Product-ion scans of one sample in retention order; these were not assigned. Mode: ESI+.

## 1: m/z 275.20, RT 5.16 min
63.9407 51
81.0703 41
93.0702 36
95.0859 39
105.0701 65
107.0856 39
119.0857 62
133.1009 70
147.1167 66
275.2001 100

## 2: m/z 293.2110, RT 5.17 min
67.0548 36
69.0705 30
81.0703 38
93.0701 31
95.0493 42
107.0858 34
119.0854 30
151.1116 53
275.2002 51
293.2110 100

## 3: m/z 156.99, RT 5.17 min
74.9380 29
78.9974 4
92.9484 10
97.0078 8
106.9921 18
110.0715 2
115.9642 100
116.9726 2
125.0025 25
133.9745 20

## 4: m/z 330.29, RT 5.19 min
56.0502 4
60.0451 13
72.0450 2
74.0606 100
75.0639 20
81.0704 2
93.0702 2
95.0858 2
281.2662 2
330.2903 3

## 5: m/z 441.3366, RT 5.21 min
63.9524 22
81.0703 67
85.0654 16
95.0859 98
107.0857 18
109.1014 45
121.1015 18
123.1170 45
135.1169 20
137.1324 100

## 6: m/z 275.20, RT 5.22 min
81.0704 45
91.0547 39
93.0702 42
95.0857 44
105.0702 100
119.0856 78
133.1012 99
145.1010 39
147.1168 79
275.2008 98

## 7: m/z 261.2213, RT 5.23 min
81.0704 73
93.0703 100
95.0859 66
107.0858 92
121.1013 92
135.1168 79
149.1325 69
163.1479 54
243.2106 61
261.2212 74

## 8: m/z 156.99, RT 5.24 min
74.9381 31
78.9975 3
92.9484 9
97.0079 8
106.9922 18
110.0715 3
115.9642 100
116.9732 2
125.0026 23
133.9746 20

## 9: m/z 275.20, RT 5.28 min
81.0703 30
91.0546 47
95.0859 37
105.0702 75
119.0857 100
133.1011 70
145.1011 25
147.1167 83
159.1168 33
275.2003 68

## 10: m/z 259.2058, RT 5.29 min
105.0701 43
119.0856 40
131.0855 41
133.1012 51
145.1012 36
147.1167 42
159.1167 100
173.1324 75
185.1324 45
259.2055 41

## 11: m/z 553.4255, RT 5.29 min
67.0548 66
69.0704 59
81.0704 94
95.0857 100
109.1015 53
119.0856 60
145.1012 59
157.1014 57
171.1169 57
185.1323 61

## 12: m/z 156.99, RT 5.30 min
74.9380 29
78.9975 2
92.9484 10
97.0079 6
106.9922 16
110.0713 2
115.9642 100
116.9730 2
125.0026 22
133.9746 19

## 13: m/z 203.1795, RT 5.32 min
81.0704 35
84.9603 26
95.0859 47
105.0701 56
109.1015 37
119.0856 62
133.1013 86
147.1169 100
161.1325 34
203.1794 94

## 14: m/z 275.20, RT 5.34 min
79.0547 31
81.0704 38
91.0545 52
95.0860 34
105.0701 100
119.0857 84
133.1013 91
145.1011 38
147.1168 60
275.2003 70

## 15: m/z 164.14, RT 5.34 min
72.9377 16
90.9481 8
93.0699 2
95.0496 2
100.0245 3
107.0859 3
113.9638 63
121.1014 3
131.9742 16
164.1432 100

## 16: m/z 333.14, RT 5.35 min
131.0003 34
169.0158 35
174.9900 75
177.0208 28
185.0106 59
189.0056 100
191.0367 26
199.0266 31
203.0210 40
315.1627 62

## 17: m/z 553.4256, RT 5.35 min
67.0548 58
81.0704 75
95.0859 100
109.1014 56
119.0855 57
133.1011 60
145.1012 62
159.1166 63
171.1171 58
185.1326 54

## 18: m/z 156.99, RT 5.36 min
74.9381 31
78.9974 3
92.9484 11
97.0079 7
106.9922 16
110.0715 2
115.9642 100
116.9729 2
125.0026 21
133.9746 21

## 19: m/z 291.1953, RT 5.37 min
55.0549 49
67.0548 52
79.0547 45
81.0703 76
91.0545 86
97.1014 59
107.0856 45
119.0855 100
131.0854 48
147.0802 91

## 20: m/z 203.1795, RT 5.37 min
81.0703 24
95.0858 50
105.0701 30
107.0858 30
109.1013 46
119.0855 29
133.1011 31
143.0854 30
147.1166 50
203.1792 100

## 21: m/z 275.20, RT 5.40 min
81.0703 25
91.0546 45
93.0703 22
105.0701 69
119.0856 42
131.0855 26
133.1012 100
145.1011 27
147.1167 45
275.2004 77

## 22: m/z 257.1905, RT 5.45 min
81.0705 27
117.0705 28
131.0860 61
143.0860 28
145.1016 100
157.1017 38
159.1173 54
185.1332 50
239.1801 34
257.1907 60

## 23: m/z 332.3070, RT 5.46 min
60.0565 100
69.0707 31
72.0565 10
74.0609 2
81.0707 53
95.0862 12
137.1328 6
194.1663 2
196.1815 23
332.3070 9

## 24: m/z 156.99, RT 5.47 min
74.9381 30
78.9975 2
92.9485 9
97.0079 6
106.9922 13
110.0716 2
115.9642 100
116.9730 2
125.0026 18
133.9746 19

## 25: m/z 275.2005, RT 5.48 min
81.0703 57
91.0546 57
93.0702 78
105.0701 88
107.0857 63
119.0856 83
121.1012 52
133.1011 100
147.1167 70
275.2003 72

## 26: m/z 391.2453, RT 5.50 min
57.0706 11
71.0863 16
95.0858 5
145.1014 2
149.0234 100
150.0273 2
159.1167 3
167.0336 2
187.1488 2
391.2459 71

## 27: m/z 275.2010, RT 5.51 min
81.0703 41
91.0545 45
93.0701 28
95.0858 33
105.0701 90
119.0855 71
133.1011 100
145.1010 32
147.1165 69
275.2000 87

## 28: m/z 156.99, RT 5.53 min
74.9380 30
78.9974 2
92.9484 9
97.0079 6
106.9922 14
110.0714 2
115.9642 100
116.9732 2
125.0025 17
133.9745 20

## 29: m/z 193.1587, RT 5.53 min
69.0704 45
95.0495 31
107.0858 34
109.0650 93
119.0856 37
123.1168 38
133.1011 38
135.1167 61
175.1480 79
193.1586 100

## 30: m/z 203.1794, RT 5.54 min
81.0703 23
95.0857 59
105.0700 35
107.0858 26
109.1013 50
119.0855 54
133.1010 41
147.1166 75
161.1325 29
203.1791 100

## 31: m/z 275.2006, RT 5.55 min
67.0548 64
79.0547 69
93.0702 76
105.0701 91
107.0857 78
119.0856 92
133.1012 100
147.1167 76
149.0960 90
275.2003 84

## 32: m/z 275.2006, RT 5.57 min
67.0548 44
91.0545 49
93.0702 45
105.0701 75
107.0857 58
119.0856 94
133.1011 90
147.1167 75
149.0961 62
275.2004 100

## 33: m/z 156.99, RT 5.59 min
74.9380 31
78.9974 2
92.9483 10
97.0078 4
106.9921 12
110.0712 2
115.9641 100
116.9725 2
125.0024 15
133.9745 19

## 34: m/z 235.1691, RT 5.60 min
57.0705 34
81.0702 3
93.0700 3
95.0856 3
107.0855 3
109.1012 2
121.1016 3
179.1064 42
180.1098 3
235.1689 100

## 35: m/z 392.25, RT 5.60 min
57.0707 16
71.0862 16
81.0707 2
95.0860 3
105.0703 3
109.1018 3
133.1012 3
149.0235 100
150.0268 10
392.2488 41

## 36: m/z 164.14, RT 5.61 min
55.9352 1
72.9378 17
81.0705 2
90.9481 6
100.0247 2
107.0857 3
113.9640 63
115.9434 1
131.9744 15
164.1435 100

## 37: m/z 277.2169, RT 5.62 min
67.0548 39
79.0546 62
81.0703 57
93.0702 100
95.0858 42
107.0857 74
119.0855 25
121.1012 83
135.1167 67
149.1324 33

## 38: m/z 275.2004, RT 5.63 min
81.0702 47
91.0545 44
93.0701 42
95.0858 37
105.0701 98
107.0857 40
119.0856 89
133.1011 100
147.1167 66
275.2001 95

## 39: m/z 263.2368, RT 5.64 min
67.0548 56
81.0703 100
93.0702 22
95.0858 95
109.1013 57
121.1012 23
123.1169 26
133.1010 23
245.2262 24
263.2366 24

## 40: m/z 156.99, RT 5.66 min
74.9380 31
78.9974 2
92.9484 10
97.0079 4
106.9921 10
110.0713 2
115.9641 100
116.9716 2
125.0025 14
133.9745 21

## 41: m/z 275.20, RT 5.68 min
81.0703 39
91.0546 48
93.0702 35
95.0859 33
105.0701 100
107.0857 35
119.0856 80
133.1012 91
147.1166 71
275.2001 80

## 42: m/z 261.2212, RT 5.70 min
67.0548 56
81.0703 82
93.0702 100
95.0859 70
107.0857 95
121.1012 87
135.1168 88
149.1324 62
243.2104 67
261.2211 72

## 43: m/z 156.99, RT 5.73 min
74.9381 30
78.9975 2
92.9485 11
97.0079 4
106.9923 10
110.0716 2
115.9643 100
116.9733 2
125.0027 13
133.9747 21

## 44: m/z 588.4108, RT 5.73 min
63.9159 2
63.9196 5
334.2469 1
361.2558 1
447.3304 6
474.3414 1
475.3307 1
560.4138 15
561.4206 2
588.4094 100

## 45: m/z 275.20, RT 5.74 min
81.0703 28
91.0545 50
93.0702 23
95.0858 23
105.0701 79
107.0858 27
119.0856 100
133.1011 66
147.1167 31
275.2001 70

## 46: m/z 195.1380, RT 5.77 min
67.0548 56
79.0546 40
81.0339 58
81.0703 100
83.0496 32
93.0702 77
95.0858 46
107.0857 37
133.1011 38
135.1167 59

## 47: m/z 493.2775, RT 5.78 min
107.0848 2
111.0444 2
114.0913 4
121.1006 2
147.1157 3
181.1215 4
203.1037 4
313.1617 100
314.1654 10
391.2081 8

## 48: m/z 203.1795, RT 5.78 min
95.0858 57
105.0701 45
107.0857 26
109.1014 36
119.0856 37
121.1013 25
133.1011 38
147.1167 95
161.1323 27
203.1792 100

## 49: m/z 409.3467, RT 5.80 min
95.0859 73
107.0858 56
109.1013 45
121.1013 48
149.1324 57
163.1479 34
175.1480 35
177.1636 69
203.1793 100
205.1585 50

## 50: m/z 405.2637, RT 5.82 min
67.0548 68
69.0341 88
81.0703 100
93.0703 66
95.0859 88
107.0857 59
131.0854 60
133.1011 66
145.1010 58
159.1166 60

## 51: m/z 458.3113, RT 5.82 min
67.0548 65
81.0341 65
81.0703 100
93.0702 53
95.0858 78
107.0856 61
109.1015 50
121.1013 81
133.1011 46
135.1167 46

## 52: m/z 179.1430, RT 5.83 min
67.0548 82
79.0547 62
81.0704 100
83.0496 36
91.0546 44
93.0703 46
95.0859 90
97.0652 42
119.0857 42
179.1429 77

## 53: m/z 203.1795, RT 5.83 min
81.0703 24
95.0859 45
105.0701 70
107.0858 24
109.1013 43
119.0856 37
133.1011 51
147.1167 100
161.1324 32
203.1793 84

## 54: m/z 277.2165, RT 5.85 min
67.0549 38
71.0861 37
79.0547 47
81.0704 58
93.0703 100
95.0859 38
107.0858 74
121.1014 67
135.1168 79
277.2160 31

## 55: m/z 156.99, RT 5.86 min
74.9381 31
78.9976 1
92.9485 10
97.0080 3
106.9922 8
110.0715 2
115.9643 100
116.9728 2
125.0026 11
133.9747 20

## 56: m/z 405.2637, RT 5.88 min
67.0548 71
69.0340 63
81.0704 100
93.0702 70
95.0859 92
107.0857 60
119.0857 69
121.1014 70
133.1012 67
145.1012 63

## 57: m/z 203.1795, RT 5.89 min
81.0704 20
95.0859 52
105.0701 31
107.0858 27
109.1014 36
119.0856 29
133.1011 51
147.1167 59
161.1324 25
203.1793 100

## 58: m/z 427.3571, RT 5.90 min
81.0704 49
95.0859 100
107.0858 60
109.1013 68
119.0858 47
121.1013 69
147.1169 50
175.1478 50
177.1635 38
203.1793 47

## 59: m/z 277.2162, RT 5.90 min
67.0548 28
69.0705 21
79.0547 46
81.0703 45
93.0702 100
95.0858 35
107.0858 64
121.1013 45
135.1167 45
149.1324 22

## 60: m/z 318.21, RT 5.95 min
60.0447 7
69.0702 8
93.0702 8
105.0704 8
107.0860 10
145.1014 10
145.9935 6
154.0259 6
318.2109 100

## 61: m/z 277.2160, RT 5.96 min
67.0549 78
69.0705 68
79.0547 74
81.0339 67
81.0704 82
93.0703 100
95.0496 77
95.0859 43
107.0858 70
277.2164 54

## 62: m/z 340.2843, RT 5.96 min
55.0549 41
57.0705 36
63.9368 36
67.0548 37
69.0705 100
81.0703 56
83.0860 81
95.0860 69
97.1015 58
109.1014 41

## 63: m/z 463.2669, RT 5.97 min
69.0703 6
81.0705 7
93.0705 7
95.0854 6
107.0858 6
114.0916 11
135.0705 6
257.9463 6
285.3228 6
463.2654 100

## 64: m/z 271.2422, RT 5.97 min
69.0705 40
81.0704 37
95.0859 43
109.1015 41
121.1013 33
159.1169 35
189.1637 42
201.1639 70
215.1796 44
271.2421 100

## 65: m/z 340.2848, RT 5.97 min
55.0549 47
57.0706 33
64.0295 42
69.0705 100
81.0704 59
83.0860 84
95.0859 74
97.1014 52
109.1015 32
133.1016 32

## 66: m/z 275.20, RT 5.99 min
91.0546 58
97.0650 67
105.0701 83
119.0856 71
133.1011 69
145.1010 68
147.1167 54
191.1427 59
257.1895 62
275.2002 100

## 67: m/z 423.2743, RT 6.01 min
67.0548 73
81.0704 100
93.0702 92
95.0858 93
97.0287 92
99.0443 92
107.0857 67
109.1013 52
121.1012 67
127.0390 58

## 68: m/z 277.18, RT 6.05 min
67.0548 34
69.0705 37
79.0547 51
81.0703 53
93.0703 100
95.0859 34
107.0858 56
121.1013 32
135.1168 30
137.0597 66

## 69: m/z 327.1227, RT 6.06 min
62.0607 1
311.0916 2
312.0989 27
313.1030 2
327.1224 100

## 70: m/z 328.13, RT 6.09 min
57.0705 2
58.0657 2
71.0859 2
75.0265 4
93.0368 6
104.0709 8
311.0911 4
312.0987 71
313.1019 27
328.1255 100

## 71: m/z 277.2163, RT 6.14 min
67.0548 37
79.0547 52
81.0703 53
93.0702 100
95.0859 47
107.0857 73
121.1012 57
135.1167 53
137.0597 28
149.1324 27

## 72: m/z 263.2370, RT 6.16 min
67.0548 71
81.0704 100
83.0860 22
93.0702 23
95.0859 97
109.1014 67
121.1013 22
123.1169 26
245.2262 24
263.2366 24

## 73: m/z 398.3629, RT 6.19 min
60.0450 100
69.0703 8
81.0703 16
83.0860 7
95.0858 15
109.1014 10
144.1381 35
280.2632 19
298.2738 7
309.2796 8

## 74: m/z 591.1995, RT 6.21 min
63.9676 46
63.9714 13
105.0338 70
137.0597 100
183.9637 4
184.0500 18
355.9064 4
438.1464 4
469.1607 16
591.1964 19

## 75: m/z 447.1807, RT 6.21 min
105.0338 100
106.0371 14
137.0597 6
161.0596 11
233.0958 6
265.0862 9
293.1170 8
294.1211 4
297.1119 13
298.1154 6

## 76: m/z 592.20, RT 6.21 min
105.0338 61
137.0596 100
138.0630 16
184.0495 12
185.0547 6
293.1178 4
297.1110 5
469.1607 11
470.1613 5
592.1987 10

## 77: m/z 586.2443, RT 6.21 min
89.0603 8
105.0338 100
137.0598 7
161.0599 10
261.0915 4
265.0859 7
265.1217 4
293.1177 13
297.1127 13
325.1414 3

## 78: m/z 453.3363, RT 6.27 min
95.0860 33
107.0858 30
109.1013 28
121.1012 42
133.1014 25
135.0803 21
163.1477 22
187.1481 20
205.1583 20
233.1534 100

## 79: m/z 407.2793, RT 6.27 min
67.0548 62
69.0341 80
69.0704 42
81.0340 42
81.0703 100
93.0702 50
95.0858 91
105.0702 44
107.0857 38
109.1013 40

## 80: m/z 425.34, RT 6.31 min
67.0548 63
81.0703 98
93.0702 36
95.0858 100
97.0287 74
107.0857 38
109.1013 55
121.1012 43
133.1012 33
189.1636 34

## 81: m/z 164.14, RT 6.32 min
72.9376 14
90.9480 6
99.9482 2
100.0245 1
107.0854 2
113.9638 54
115.9431 2
131.9741 15
135.1040 2
164.1431 100

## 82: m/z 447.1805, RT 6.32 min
64.0259 7
105.0337 100
137.0596 7
161.0594 13
163.0751 5
233.0958 7
261.0909 5
265.0857 10
293.1167 9
297.1118 17

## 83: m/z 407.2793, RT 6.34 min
67.0548 63
81.0339 44
81.0703 100
93.0701 65
95.0858 97
107.0858 39
109.1014 50
119.0855 45
121.1011 46
133.1010 38

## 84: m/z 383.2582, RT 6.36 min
81.0703 46
95.0859 52
107.0857 35
109.1013 41
121.1012 36
123.1167 70
161.0959 69
217.1581 35
337.2521 100
365.2471 59

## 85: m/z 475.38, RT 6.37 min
57.0705 3
58.0658 9
59.0734 3
60.0814 4
144.1018 12
236.1490 100
237.1523 17
456.3681 8
457.3708 5
475.3823 6

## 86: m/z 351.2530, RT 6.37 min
93.0702 72
105.0701 54
107.0858 61
119.0856 74
121.1013 63
133.1012 81
135.1167 64
147.1167 94
161.1324 58
259.2053 100

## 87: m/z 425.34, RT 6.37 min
81.0703 68
95.0858 100
105.0701 38
107.0858 52
109.1014 59
119.0856 51
121.1013 56
133.1011 44
175.1479 45
189.1636 50

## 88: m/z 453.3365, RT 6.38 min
95.0858 64
107.0857 41
119.0858 54
121.1012 47
159.1165 35
175.1479 52
187.1481 100
189.1634 44
203.1794 53
407.3315 40

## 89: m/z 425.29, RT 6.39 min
81.0704 68
95.0859 100
107.0858 59
109.1014 56
119.0857 53
121.1014 59
133.1012 48
135.1168 35
175.1481 44
189.1637 55

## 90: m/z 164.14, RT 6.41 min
63.9533 4
72.9377 15
90.9482 6
100.0248 2
107.0858 2
113.9639 55
131.9742 15
133.9538 2
147.0441 3
164.1433 100

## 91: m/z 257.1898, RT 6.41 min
107.0857 15
119.0855 13
121.1012 100
135.0802 21
143.0853 12
157.1009 15
173.1323 18
199.1478 42
213.1637 12
257.1895 44

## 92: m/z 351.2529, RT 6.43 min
93.0702 78
95.0859 55
105.0700 58
107.0858 58
119.0856 78
121.1012 64
133.1011 88
135.1168 70
147.1168 87
259.2054 100

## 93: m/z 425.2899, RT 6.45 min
67.0548 73
69.0704 35
81.0703 100
95.0858 96
97.0287 75
99.0443 80
107.0856 35
109.0285 38
109.1013 49
127.0389 49

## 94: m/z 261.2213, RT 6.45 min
67.0548 59
81.0703 82
93.0702 100
95.0858 86
107.0857 93
121.1012 100
135.1167 80
161.1324 58
175.1480 61
261.2210 79

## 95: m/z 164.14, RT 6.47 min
72.9377 16
90.9481 6
99.9485 1
100.0248 1
107.0858 2
113.9639 61
115.9429 2
131.9742 16
133.9534 2
164.1433 100

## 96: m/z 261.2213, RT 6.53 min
79.0547 49
81.0704 79
93.0703 100
95.0859 62
107.0858 85
121.1013 90
135.1168 78
149.1324 56
243.2107 47
261.2211 62

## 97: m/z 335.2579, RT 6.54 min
57.0341 29
67.0548 72
79.0547 29
81.0703 100
93.0702 44
95.0858 92
107.0857 43
109.1013 44
121.1012 44
135.1168 42

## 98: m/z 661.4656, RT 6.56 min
64.9977 1
549.4124 17
550.4160 2
661.4648 100

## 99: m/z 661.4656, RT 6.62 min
64.9951 3
64.9985 1
109.1021 1
140.1183 2
206.8932 1
448.5168 1
525.5492 1
549.4128 17
550.4171 2
661.4651 100

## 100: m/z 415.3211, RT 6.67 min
81.0703 57
95.0858 100
107.0858 57
109.1012 71
121.1012 70
135.1167 84
147.1164 56
159.1171 57
173.1322 72
191.1430 87

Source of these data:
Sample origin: Euphorbiaceae
Mass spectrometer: Q-Exactive Plus
Preparation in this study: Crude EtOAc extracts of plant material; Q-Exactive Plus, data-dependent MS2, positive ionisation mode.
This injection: setting: New Caledonia; material: plant crude extract; extract: ethyl acetate; method: Q-Exactive Plus, ddMS2, positive mode
Dataset: New Caledonian Euphorbiaceae part1
